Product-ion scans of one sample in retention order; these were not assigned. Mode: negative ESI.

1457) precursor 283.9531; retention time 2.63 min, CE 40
	(203.0870 100)
	(202.0788 92)
	(201.0713 37)
	(61.9886 5)
	(203.0522 3)
	(72.0205 3)
	(162.0387 3)

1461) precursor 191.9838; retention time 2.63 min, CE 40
	(59.0139 100)
	(63.0178 47)
	(141.3790 41)
	(91.7712 37)

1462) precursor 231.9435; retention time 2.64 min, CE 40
	(202.0788 100)
	(203.0870 99)
	(201.0718 37)
	(61.9883 12)
	(202.1028 5)
	(202.9777 3)
	(146.9653 3)
	(59.0139 3)
	(225.2451 3)

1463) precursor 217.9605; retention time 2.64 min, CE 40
	(203.0869 100)
	(202.0788 98)
	(201.0719 35)
	(59.0138 15)
	(60.0174 7)
	(175.9962 4)
	(202.9791 4)
	(174.9922 3)
	(61.9888 3)

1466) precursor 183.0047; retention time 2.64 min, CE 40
	(183.0052 100)
	(106.9186 46)
	(109.0171 41)
	(83.0256 35)

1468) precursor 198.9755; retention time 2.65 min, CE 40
	(51.4948 100)
	(120.9661 99)
	(163.8008 92)
	(62.8399 91)
	(110.8674 88)
	(96.6145 83)

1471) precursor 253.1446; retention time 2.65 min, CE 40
	(202.0788 100)
	(203.0871 98)
	(201.0716 49)
	(209.1559 5)
	(202.9793 5)
	(219.0822 4)

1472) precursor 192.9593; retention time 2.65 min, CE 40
	(156.6768 100)
	(89.2038 93)
	(166.2715 85)
	(102.3510 79)

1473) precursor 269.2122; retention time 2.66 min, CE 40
	(203.0871 100)
	(202.0788 90)
	(201.0716 34)
	(202.0535 3)
	(269.2124 3)
	(132.8897 2)
	(112.8807 2)

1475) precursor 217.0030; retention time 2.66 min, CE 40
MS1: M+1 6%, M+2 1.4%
	(202.0788 100)
	(203.0867 93)
	(201.0719 31)
	(59.0138 12)
	(114.9575 5)
	(60.0173 5)
	(202.1028 5)
	(202.9773 3)
	(55.8914 2)
	(59.0108 2)
	(101.0447 2)

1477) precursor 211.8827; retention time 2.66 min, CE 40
	(203.0873 100)
	(202.0788 99)
	(201.0715 35)
	(126.9052 24)

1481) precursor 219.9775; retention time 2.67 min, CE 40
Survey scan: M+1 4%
	(203.0868 100)
	(202.0788 94)
	(61.9884 40)
	(201.0721 34)
	(75.0458 2)
	(68.8963 2)

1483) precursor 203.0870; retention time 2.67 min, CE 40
	(203.0871 100)
	(201.0717 33)
	(59.0139 17)
	(122.1224 3)

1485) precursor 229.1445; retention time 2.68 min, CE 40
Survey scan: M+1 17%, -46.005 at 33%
	(202.0788 100)
	(203.0868 91)
	(201.0712 40)
	(229.1453 7)
	(61.9885 6)
	(161.0327 2)
	(200.9804 2)
	(111.9109 2)

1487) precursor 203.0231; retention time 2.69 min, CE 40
	(201.0714 100)
	(59.0138 39)
	(57.9707 6)

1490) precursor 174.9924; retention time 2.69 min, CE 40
	(108.9907 100)
	(59.0140 50)
	(95.0648 39)
	(156.9443 36)

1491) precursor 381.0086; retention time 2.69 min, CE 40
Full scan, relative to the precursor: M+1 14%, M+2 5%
	(202.0788 100)
	(203.0871 98)
	(201.0714 41)
	(217.0038 9)
	(59.0140 8)
	(202.9777 4)
	(237.8969 3)
	(379.4291 3)
	(301.8386 2)
	(329.7054 2)

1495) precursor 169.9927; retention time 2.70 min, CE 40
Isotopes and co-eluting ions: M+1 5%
	(73.8618 100)
	(53.0025 99)
	(81.3113 96)
	(55.2650 96)
	(52.3071 94)

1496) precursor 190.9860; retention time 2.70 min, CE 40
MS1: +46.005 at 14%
	(92.7298 100)
	(60.2085 92)
	(108.4519 90)
	(181.9050 87)
	(117.2947 86)
	(74.9963 85)
	(62.3350 81)
	(84.3626 81)

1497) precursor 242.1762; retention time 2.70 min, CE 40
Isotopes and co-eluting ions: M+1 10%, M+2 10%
	(202.0788 100)
	(203.0872 98)
	(201.0714 47)
	(61.9887 6)
	(202.1028 5)
	(242.1745 4)

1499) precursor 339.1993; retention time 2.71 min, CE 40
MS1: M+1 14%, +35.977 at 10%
	(202.0788 100)
	(203.0870 86)
	(201.0716 36)
	(339.1996 17)
	(183.0120 7)
	(202.9782 3)
	(124.1419 3)

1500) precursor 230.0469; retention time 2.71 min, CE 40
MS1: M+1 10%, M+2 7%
	(203.0869 100)
	(202.0788 95)
	(201.0716 40)
	(148.0441 10)
	(202.9771 5)
	(219.0792 3)
	(167.1004 3)

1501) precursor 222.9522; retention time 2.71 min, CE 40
	(203.0872 100)
	(202.0788 88)
	(59.0139 78)
	(201.0718 37)
	(141.0172 20)
	(61.9885 11)
	(180.0319 5)
	(74.9912 5)
	(149.0102 5)
	(54.0030 3)
	(73.0251 3)

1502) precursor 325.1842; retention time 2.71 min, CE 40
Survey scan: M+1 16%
	(203.0875 100)
	(202.0788 93)
	(201.0714 40)
	(325.1850 11)
	(203.0530 4)
	(183.0143 3)

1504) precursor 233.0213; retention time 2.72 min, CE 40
	(202.0788 100)
	(203.0871 100)
	(201.0716 43)
	(61.9884 19)
	(214.9151 12)
	(59.0140 9)
	(203.0514 4)
	(202.9797 4)
	(83.0909 3)
	(202.0582 2)

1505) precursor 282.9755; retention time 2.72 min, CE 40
	(203.0871 100)
	(202.0788 97)
	(201.0719 36)
	(59.0140 7)
	(201.0243 3)
	(240.1784 2)

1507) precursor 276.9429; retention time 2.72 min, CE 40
	(202.0788 100)
	(203.0873 91)
	(201.0719 37)
	(176.9296 6)
	(202.9770 5)
	(98.0887 3)

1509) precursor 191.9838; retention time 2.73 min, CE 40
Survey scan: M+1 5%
	(59.0141 100)
	(88.5808 72)
	(131.3654 61)
	(129.6008 60)
	(56.4130 54)

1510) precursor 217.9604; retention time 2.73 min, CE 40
	(202.0788 100)
	(203.0872 96)
	(201.0716 42)
	(59.0139 22)
	(60.0172 8)
	(202.9785 3)

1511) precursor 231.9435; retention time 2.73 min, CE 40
	(203.0871 100)
	(202.0788 98)
	(201.0715 35)
	(61.9886 12)
	(146.9668 4)
	(163.1458 3)
	(103.9340 3)
	(202.0576 2)

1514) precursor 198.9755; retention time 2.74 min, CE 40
	(116.9725 100)
	(83.7295 73)
	(175.3973 67)
	(58.7203 62)
	(54.3531 61)
	(51.8810 61)

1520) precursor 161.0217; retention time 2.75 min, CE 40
	(116.9288 100)
	(161.0216 93)
	(66.0100 35)
	(145.0268 33)
	(118.0162 31)
	(154.0477 17)

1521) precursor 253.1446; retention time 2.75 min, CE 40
	(203.0868 100)
	(202.0788 98)
	(201.0714 37)
	(175.0507 3)
	(110.9171 3)
	(103.0095 3)
	(87.0416 3)
	(107.0387 2)

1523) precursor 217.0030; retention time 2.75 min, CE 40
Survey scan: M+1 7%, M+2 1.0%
	(202.0788 100)
	(203.0873 97)
	(201.0714 42)
	(59.0140 18)
	(60.0173 8)
	(175.9962 5)
	(137.9984 3)
	(199.0748 2)
	(70.8823 2)

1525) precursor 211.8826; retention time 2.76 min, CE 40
	(202.0788 100)
	(203.0871 96)
	(201.0720 32)
	(126.9051 16)
	(202.1029 5)
	(54.9431 3)
	(126.9157 2)

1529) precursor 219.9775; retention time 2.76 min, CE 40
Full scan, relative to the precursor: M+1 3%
	(202.0788 100)
	(203.0870 88)
	(61.9884 40)
	(201.0722 34)

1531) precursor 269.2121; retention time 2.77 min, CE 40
	(203.0872 100)
	(202.0788 91)
	(201.0716 40)
	(202.0557 6)
	(269.2149 5)
	(203.0522 3)
	(201.9888 3)
	(261.8895 3)
	(77.0932 2)

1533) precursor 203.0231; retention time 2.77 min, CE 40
	(201.0713 100)
	(59.0139 44)

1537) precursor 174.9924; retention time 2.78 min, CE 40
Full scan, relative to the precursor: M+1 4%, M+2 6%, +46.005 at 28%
	(156.9444 100)
	(59.0141 87)
	(125.1532 75)

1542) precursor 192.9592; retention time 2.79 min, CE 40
	(153.1095 100)
	(160.0644 97)
	(181.6169 94)
	(190.2952 90)

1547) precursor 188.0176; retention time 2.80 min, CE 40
	(61.9886 100)
	(116.0244 66)
	(95.0697 38)
	(155.9269 33)
	(90.9234 33)

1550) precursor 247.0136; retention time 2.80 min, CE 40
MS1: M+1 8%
	(203.0874 100)
	(202.0788 89)
	(201.0720 39)
	(89.0246 18)
	(205.0032 8)
	(203.0527 4)
	(96.0358 3)
	(202.0568 2)

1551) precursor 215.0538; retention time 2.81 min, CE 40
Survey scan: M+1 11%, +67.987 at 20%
	(203.0867 100)
	(202.0788 88)
	(201.0717 38)
	(89.0248 7)
	(61.9883 6)
	(202.1022 4)
	(107.9509 3)

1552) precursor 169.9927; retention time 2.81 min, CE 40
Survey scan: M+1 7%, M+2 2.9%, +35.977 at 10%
	(84.2015 100)
	(130.8914 100)
	(69.2137 97)
	(155.6330 89)
	(61.3486 88)
	(51.0499 88)

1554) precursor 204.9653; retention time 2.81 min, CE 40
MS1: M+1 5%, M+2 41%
	(203.0871 100)
	(202.0788 91)
	(201.0715 32)
	(100.9546 12)
	(202.0557 7)
	(61.9886 6)
	(202.9786 3)
	(87.9041 3)
	(115.9646 3)

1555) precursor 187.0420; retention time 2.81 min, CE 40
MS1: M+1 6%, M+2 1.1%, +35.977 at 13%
	(115.0212 100)
	(116.0245 77)
	(147.7672 29)
	(150.3932 27)
	(131.9567 25)
	(53.8406 25)
	(67.5401 24)
	(133.7971 23)

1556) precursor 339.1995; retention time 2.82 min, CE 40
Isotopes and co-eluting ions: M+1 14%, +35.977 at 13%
	(203.0872 100)
	(202.0788 94)
	(201.0716 41)
	(339.2015 14)
	(183.0129 7)
	(92.9279 4)
	(98.9488 3)
	(202.0567 3)

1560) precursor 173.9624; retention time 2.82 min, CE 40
	(61.9883 100)
	(89.0244 8)

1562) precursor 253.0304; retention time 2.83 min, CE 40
	(203.0871 100)
	(202.0788 90)
	(201.0715 36)
	(89.0246 22)
	(209.1536 5)
	(203.0609 4)
	(66.0590 4)
	(203.0540 3)

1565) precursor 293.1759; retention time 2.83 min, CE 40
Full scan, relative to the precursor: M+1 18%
	(203.0873 100)
	(202.0788 97)
	(201.0716 32)
	(221.1562 5)
	(219.0816 3)
	(128.0770 3)
	(50.9253 3)
	(202.0553 2)

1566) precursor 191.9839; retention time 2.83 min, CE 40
	(143.5555 100)
	(64.9712 99)
	(61.5989 94)
	(181.8746 85)

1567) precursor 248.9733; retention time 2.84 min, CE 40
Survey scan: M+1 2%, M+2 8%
	(202.0788 100)
	(203.0871 93)
	(201.0711 39)
	(61.9885 7)
	(202.0555 7)

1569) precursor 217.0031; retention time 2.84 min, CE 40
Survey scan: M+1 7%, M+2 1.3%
	(203.0870 100)
	(202.0788 98)
	(201.0715 38)
	(59.0139 16)
	(60.0174 8)
	(175.9958 4)
	(202.9771 4)
	(114.9578 4)
	(61.9888 3)

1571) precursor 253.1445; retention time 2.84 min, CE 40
	(202.0788 100)
	(203.0871 93)
	(201.0717 41)
	(89.0243 25)
	(100.9109 3)
	(59.9303 3)

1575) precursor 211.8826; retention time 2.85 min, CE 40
	(203.0869 100)
	(202.0788 91)
	(201.0714 44)
	(126.9048 27)
	(61.9885 3)
	(63.9630 3)
	(203.0514 3)
	(105.0610 3)

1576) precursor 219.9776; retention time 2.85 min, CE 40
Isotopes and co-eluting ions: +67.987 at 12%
	(202.0788 100)
	(203.0870 99)
	(201.0716 39)
	(61.9885 36)
	(202.9767 4)
	(51.0297 3)

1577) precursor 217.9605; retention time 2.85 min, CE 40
	(202.0788 100)
	(203.0868 93)
	(201.0707 46)
	(59.0139 21)
	(60.0174 9)
	(175.9960 5)
	(105.0809 3)

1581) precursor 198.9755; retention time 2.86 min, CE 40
	(73.7890 100)
	(66.8998 99)
	(119.2245 90)
	(50.0768 89)
	(58.2996 89)
	(59.6626 85)
	(101.4841 78)
	(103.2899 78)
	(96.4965 76)

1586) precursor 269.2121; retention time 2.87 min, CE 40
	(203.0873 100)
	(202.0788 97)
	(201.0716 39)
	(269.2124 10)
	(125.1066 4)

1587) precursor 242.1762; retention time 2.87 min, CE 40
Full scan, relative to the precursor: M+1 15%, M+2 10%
	(203.0869 100)
	(202.0788 95)
	(201.0712 40)
	(61.9883 5)

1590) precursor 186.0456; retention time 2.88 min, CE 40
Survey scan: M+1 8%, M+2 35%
	(114.0247 100)
	(186.0461 76)
	(164.5340 25)
	(90.8111 24)
	(52.4708 24)
	(140.4974 23)
	(130.1181 23)
	(54.2129 22)

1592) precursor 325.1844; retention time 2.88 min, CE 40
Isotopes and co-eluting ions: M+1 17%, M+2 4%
	(203.0871 100)
	(202.0788 99)
	(201.0716 38)
	(325.1836 18)
	(183.0124 6)
	(55.0418 3)

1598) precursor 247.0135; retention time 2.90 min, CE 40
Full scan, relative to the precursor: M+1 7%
	(202.0788 100)
	(203.0874 100)
	(201.0721 34)
	(89.0247 8)
	(214.8638 3)
	(202.0550 2)

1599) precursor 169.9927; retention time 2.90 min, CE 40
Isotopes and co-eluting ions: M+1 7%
	(93.4325 100)

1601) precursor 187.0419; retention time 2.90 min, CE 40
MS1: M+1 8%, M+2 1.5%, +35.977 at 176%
	(187.0419 100)
	(115.0209 89)
	(84.3688 11)
	(127.4532 10)
	(54.2973 9)
	(71.0144 9)
	(152.4154 8)

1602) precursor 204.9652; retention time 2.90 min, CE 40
	(202.0788 100)
	(203.0870 99)
	(201.0717 33)
	(100.9543 7)
	(61.9885 4)
	(203.0519 3)
	(202.9796 3)
	(95.9047 3)

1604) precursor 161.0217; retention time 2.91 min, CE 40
	(116.9286 100)
	(161.0221 20)
	(97.0243 18)
	(108.5897 18)

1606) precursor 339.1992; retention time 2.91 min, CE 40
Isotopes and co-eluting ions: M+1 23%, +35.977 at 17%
	(203.0873 100)
	(202.0788 94)
	(201.0724 42)
	(339.1992 13)
	(183.0134 8)
	(92.9279 6)
	(202.9790 4)
	(51.0428 3)
	(63.0534 3)
	(115.0659 3)
	(177.9301 3)
	(249.1019 3)
	(202.0553 2)

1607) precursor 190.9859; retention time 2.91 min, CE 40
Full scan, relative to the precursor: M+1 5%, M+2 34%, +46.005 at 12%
	(53.2714 100)
	(152.7843 95)
	(93.8929 87)
	(82.0111 85)
	(53.2966 84)
	(109.8845 81)
	(103.2393 76)

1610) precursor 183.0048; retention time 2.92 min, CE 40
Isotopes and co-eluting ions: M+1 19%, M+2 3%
	(183.0052 100)
	(146.9213 37)
	(163.0156 34)

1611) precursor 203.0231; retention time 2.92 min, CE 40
	(201.0720 100)
	(59.0140 50)

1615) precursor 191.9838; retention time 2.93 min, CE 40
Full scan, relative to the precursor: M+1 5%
	(168.3506 100)
	(57.6534 81)
	(78.2355 78)
	(116.6989 76)
	(66.0276 76)

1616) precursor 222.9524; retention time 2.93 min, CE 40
	(203.0871 100)
	(202.0788 99)
	(59.0139 87)
	(201.0718 37)
	(141.0172 23)
	(180.0316 13)
	(61.9885 12)
	(74.9909 5)
	(206.0129 4)
	(153.0222 4)
	(117.1258 3)

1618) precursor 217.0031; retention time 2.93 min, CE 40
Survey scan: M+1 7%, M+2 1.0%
	(203.0869 100)
	(202.0788 80)
	(201.0716 43)
	(59.0139 15)
	(60.0176 7)
	(114.9579 5)
	(202.9761 4)
	(175.9967 4)
	(174.9931 3)
	(137.9210 3)
	(203.0518 3)
	(202.0579 2)

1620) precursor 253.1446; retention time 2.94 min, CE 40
	(203.0871 100)
	(202.0788 95)
	(201.0719 36)
	(89.0248 7)
	(202.0558 6)
	(203.0519 3)
	(60.0918 3)
	(245.0953 3)
	(194.8799 3)

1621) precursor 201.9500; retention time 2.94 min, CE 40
	(59.0138 100)
	(61.9884 34)
	(59.9025 18)
	(113.0895 18)
	(68.0020 16)

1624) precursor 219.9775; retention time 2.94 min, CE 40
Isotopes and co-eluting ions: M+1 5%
	(203.0870 100)
	(202.0788 99)
	(201.0717 41)
	(61.9884 39)
	(133.9801 3)
	(55.0005 3)

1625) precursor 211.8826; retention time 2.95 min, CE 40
	(202.0788 100)
	(203.0872 96)
	(201.0719 38)
	(126.9051 25)
	(61.9886 3)
	(64.9703 3)
	(202.0566 3)

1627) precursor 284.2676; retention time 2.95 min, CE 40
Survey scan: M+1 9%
	(203.0869 100)
	(202.0788 99)
	(201.0714 41)
	(284.2679 18)
	(61.9884 8)
	(119.9474 5)
	(202.9776 5)
	(84.9907 3)
	(224.9258 3)

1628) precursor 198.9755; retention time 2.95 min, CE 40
	(69.6726 100)
	(75.3907 97)
	(109.0742 92)
	(86.7860 91)
	(103.4131 88)
	(92.3489 84)
	(66.1551 84)
	(196.1595 84)
	(182.0541 80)
	(103.6754 78)
	(66.8784 71)

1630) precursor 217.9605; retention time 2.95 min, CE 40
	(203.0873 100)
	(202.0788 91)
	(201.0717 36)
	(59.0138 17)
	(60.0173 8)
	(114.9574 3)
	(77.9972 3)

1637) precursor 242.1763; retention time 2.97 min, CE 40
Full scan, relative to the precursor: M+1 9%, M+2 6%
	(202.0788 100)
	(203.0871 94)
	(201.0721 26)
	(242.1765 4)
	(73.0961 3)
	(203.0520 3)

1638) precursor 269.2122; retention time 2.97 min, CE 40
	(203.0871 100)
	(202.0788 94)
	(201.0714 34)
	(269.2132 6)
	(202.9777 4)
	(58.9614 3)
	(120.0952 3)
	(69.0199 3)

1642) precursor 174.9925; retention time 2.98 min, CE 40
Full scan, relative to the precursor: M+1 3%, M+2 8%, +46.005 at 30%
	(108.9905 100)
	(51.1949 73)
	(131.3168 66)
	(78.8545 66)

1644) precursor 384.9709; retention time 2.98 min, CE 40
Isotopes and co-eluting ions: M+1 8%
	(203.0871 100)
	(202.0788 86)
	(201.0713 41)
	(203.0514 4)

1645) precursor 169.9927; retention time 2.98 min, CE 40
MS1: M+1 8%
	(129.7949 100)
	(77.3040 93)
	(54.6386 84)

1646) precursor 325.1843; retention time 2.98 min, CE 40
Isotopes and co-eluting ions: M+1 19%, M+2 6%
	(203.0871 100)
	(202.0788 96)
	(201.0716 37)
	(325.1851 18)
	(183.0119 7)
	(244.9992 3)
	(131.8380 3)

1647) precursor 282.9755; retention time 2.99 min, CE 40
	(203.0871 100)
	(202.0788 99)
	(201.0715 40)
	(59.0141 5)
	(201.0247 4)
	(118.9703 3)
	(108.0507 3)

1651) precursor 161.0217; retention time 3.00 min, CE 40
	(116.9288 100)
	(66.0100 25)
	(55.7761 18)
	(78.7176 16)

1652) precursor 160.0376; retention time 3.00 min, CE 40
	(133.0269 100)
	(160.0398 65)
	(116.9289 26)
	(66.0101 25)

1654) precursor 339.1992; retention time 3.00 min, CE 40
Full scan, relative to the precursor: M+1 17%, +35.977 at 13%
	(203.0868 100)
	(202.0788 95)
	(201.0707 40)
	(339.2013 16)
	(92.9280 6)
	(183.0121 5)
	(202.9771 4)

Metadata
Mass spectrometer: Thermo Orbitrap Exploris 120
Method: QC scan range m/z 150-400
Run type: pooled QC
This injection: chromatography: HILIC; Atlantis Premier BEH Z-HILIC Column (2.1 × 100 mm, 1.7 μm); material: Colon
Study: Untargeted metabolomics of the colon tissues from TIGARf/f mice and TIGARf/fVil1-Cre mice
